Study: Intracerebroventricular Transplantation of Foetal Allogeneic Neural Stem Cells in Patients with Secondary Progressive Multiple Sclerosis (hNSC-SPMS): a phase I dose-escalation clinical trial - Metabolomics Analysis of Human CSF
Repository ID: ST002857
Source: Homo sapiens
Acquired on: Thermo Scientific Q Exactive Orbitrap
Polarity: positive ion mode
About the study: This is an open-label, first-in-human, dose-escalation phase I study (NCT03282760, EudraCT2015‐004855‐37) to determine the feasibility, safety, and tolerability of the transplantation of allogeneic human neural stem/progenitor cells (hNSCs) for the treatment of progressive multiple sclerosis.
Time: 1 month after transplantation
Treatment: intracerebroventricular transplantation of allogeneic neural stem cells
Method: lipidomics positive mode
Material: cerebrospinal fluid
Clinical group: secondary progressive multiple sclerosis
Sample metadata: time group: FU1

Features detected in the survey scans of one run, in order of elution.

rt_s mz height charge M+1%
55 996.7034 7.5e4 1 43
55 712.0065 6.2e4 - -
55 440.2674 5.4e4 - -
55 807.0670 3.8e4 - -
55 128.1070 3.0e4 - -
55 140.9856 2.5e4 - -
55 163.0633 2.4e4 - -
55 328.0904 2.4e4 - -
55 211.1440 2.3e4 - -
55 284.2946 2.1e4 - -
56 158.0124 1.2e5 - -
56 507.3686 1.1e5 2 56
56 594.4314 1.1e5 2 61
56 426.3421 6.1e4 - -
56 980.7084 6.0e4 1 52
56 353.0693 4.9e4 - -
56 644.4938 4.7e4 - -
56 742.0168 4.2e4 2 59
56 505.1984 2.7e4 - -
56 363.1563 2.1e4 - -
58 762.5582 1.2e5 1 42
58 572.4368 1.2e5 1 35
58 485.3558 1.0e5 2 52
58 719.5014 8.1e4 1 35
58 486.0947 7.0e4 - -
58 499.3716 6.4e4 - -
58 790.5877 5.9e4 1 47
58 226.1092 4.4e4 - -
58 793.0503 4.2e4 - -
58 784.5524 4.2e4 2 102
58 836.5755 3.5e4 2 70
58 489.2243 3.1e4 - -
59 572.4177 7.7e4 2 71
59 936.6823 4.7e4 - -
59 221.0869 4.6e4 - -
59 953.6837 3.8e4 - -
59 1142.7983 3.8e4 - -
59 814.5617 3.7e4 2 96
59 1126.8035 3.1e4 - -
59 381.1668 2.2e4 - -
60 718.5323 1.4e5 1 40
60 241.0858 1.4e5 - -
60 580.4156 1.3e5 2 72
60 675.9778 9.4e4 2 42
60 667.4790 8.9e4 2 82
60 697.9903 7.2e4 2 50
60 228.2685 6.3e4 - -
60 740.5260 5.9e4 2 78
60 179.0763 5.9e4 - -
60 763.0410 4.6e4 - -
60 477.3581 3.6e4 - -
60 457.1980 2.2e4 - -
62 558.4026 1.5e5 2 62
62 908.6516 1.1e5 1 46
62 645.4656 8.6e4 2 62
62 550.4057 7.4e4 2 78
62 770.5357 6.6e4 1 45
62 160.0454 4.9e4 - -
62 746.5612 4.3e4 - -
62 202.0559 4.2e4 - -
62 463.8443 3.3e4 - -
62 813.5737 3.0e4 2 106
62 218.1065 2.6e4 - -
62 154.0974 2.2e4 - -
63 653.4626 1.4e5 2 68
63 528.4105 1.2e5 1 29
63 389.0152 8.1e4 - -
63 429.0468 7.1e4 - -
63 792.5472 4.5e4 - -
63 1082.7767 3.2e4 - -
63 887.6095 2.9e4 - -
63 835.5845 2.7e4 2 88
63 471.2142 2.2e4 - -
64 413.0727 2.2e5 1 30
64 631.4495 1.5e5 2 75
64 674.5059 1.5e5 1 34
64 536.3897 1.4e5 2 58
64 864.6253 1.3e5 1 44
64 623.4525 8.3e4 2 77
64 748.5218 7.6e4 2 87
64 404.9928 6.3e4 - -
64 528.3918 5.6e4 - -
64 1098.7716 5.4e4 - -
64 391.0908 5.0e4 - -
64 322.9897 4.9e4 - -
64 719.0145 4.7e4 - -
64 892.6556 4.5e4 - -
64 1038.7504 4.3e4 - -
64 843.5827 4.0e4 2 75
64 263.1337 3.7e4 - -
64 269.2109 3.5e4 - -
64 596.2019 3.4e4 - -
64 201.0627 3.1e4 - -
64 866.0972 2.9e4 - -
64 307.0624 2.9e4 - -
64 671.2179 2.4e4 - -
64 255.2316 2.3e4 - -
66 609.4364 1.6e5 2 63
66 487.0918 1.6e5 1 37
66 514.3765 1.3e5 - -
66 726.5097 1.1e5 2 84
66 503.0655 8.0e4 - -
66 244.1030 7.6e4 - -
66 1054.7454 6.9e4 1 58
66 601.4392 6.1e4 2 96
66 441.3294 4.9e4 - -
66 465.1097 4.8e4 - -
66 303.0772 4.3e4 - -
66 822.0710 4.2e4 - -
66 377.2149 3.7e4 - -
66 431.0856 3.6e4 - -
66 1011.7268 3.6e4 - -
66 158.0488 3.4e4 - -
66 506.3797 2.6e4 - -
66 346.1256 2.6e4 - -
66 243.1188 2.5e4 - -
66 792.0623 2.5e4 - -
66 290.2687 2.5e4 - -
66 182.0317 2.5e4 - -
66 200.9965 2.4e4 - -
66 262.1496 2.4e4 - -
66 269.2473 2.3e4 - -
66 437.2725 2.2e4 - -
66 210.1202 2.1e4 - -
66 204.1166 2.1e4 - -
67 309.2057 1.5e5 - -
67 820.5989 1.4e5 1 44
67 704.4954 1.3e5 2 77
67 484.3839 6.0e4 - -
67 800.0585 4.6e4 - -
67 385.1192 4.5e4 - -
67 301.1407 3.4e4 - -
67 200.0229 2.9e4 - -
67 264.1717 2.6e4 - -
67 286.0784 2.2e4 - -
67 597.2001 2.2e4 - -
67 162.0664 2.1e4 - -
68 171.1491 4.1e4 - -
68 219.0301 2.9e4 - -
68 195.1226 2.8e4 - -
68 367.2452 2.2e4 - -
69 492.3634 1.2e5 2 38
69 514.8785 7.0e4 - -
71 565.4103 2.3e5 2 41
71 587.4235 1.8e5 2 51
71 185.0821 1.8e5 - -
71 682.4833 1.8e5 2 69
71 776.5722 1.7e5 1 54
71 334.1157 1.6e5 - -
71 630.4790 1.4e5 - -
71 922.6663 1.4e5 1 48
71 340.0708 1.3e5 - -
71 966.6921 9.7e4 1 73
71 821.5671 6.2e4 - -
71 1112.7853 5.8e4 - -
71 327.2527 5.8e4 - -
71 419.0648 5.8e4 - -
72 230.9980 2.5e5 - -
72 375.0950 2.5e5 - -
72 331.1055 2.5e5 - -
72 192.0911 2.4e5 - -
72 253.0159 2.4e5 - -
72 286.0993 2.4e5 - -
72 472.1027 2.4e5 - -
72 266.9976 2.3e5 - -
72 208.0310 2.2e5 - -
72 153.0032 2.2e5 - -
72 333.1184 2.2e5 - -
72 329.1262 2.1e5 - -
72 543.3975 2.1e5 2 52
72 192.9794 1.9e5 - -
72 153.0208 1.9e5 - -
72 266.0867 1.8e5 - -
72 253.9964 1.7e5 - -
72 303.0549 1.7e5 - -
72 177.1257 1.6e5 - -
72 487.0784 1.4e5 - -
72 271.0653 1.3e5 - -
72 473.1000 1.3e5 - -
72 254.0139 1.3e5 - -
72 288.0784 1.3e5 - -
72 470.3502 1.2e5 - -
72 755.5304 1.2e5 2 94
72 433.0624 1.2e5 - -
72 586.4514 1.2e5 - -
72 413.0611 1.1e5 - -
72 247.0117 1.0e5 - -
72 208.0398 8.9e4 - -
72 438.6143 8.7e4 - -
72 799.5555 8.7e4 - -
72 290.0583 8.5e4 - -
72 894.6134 8.5e4 - -
72 1010.7181 8.2e4 - -
72 172.1331 7.4e4 - -
72 395.2258 5.8e4 - -
72 325.0229 5.6e4 - -
72 461.2892 5.5e4 - -
72 184.0454 5.1e4 - -
72 327.0557 5.0e4 - -
73 194.0298 2.2e5 - -
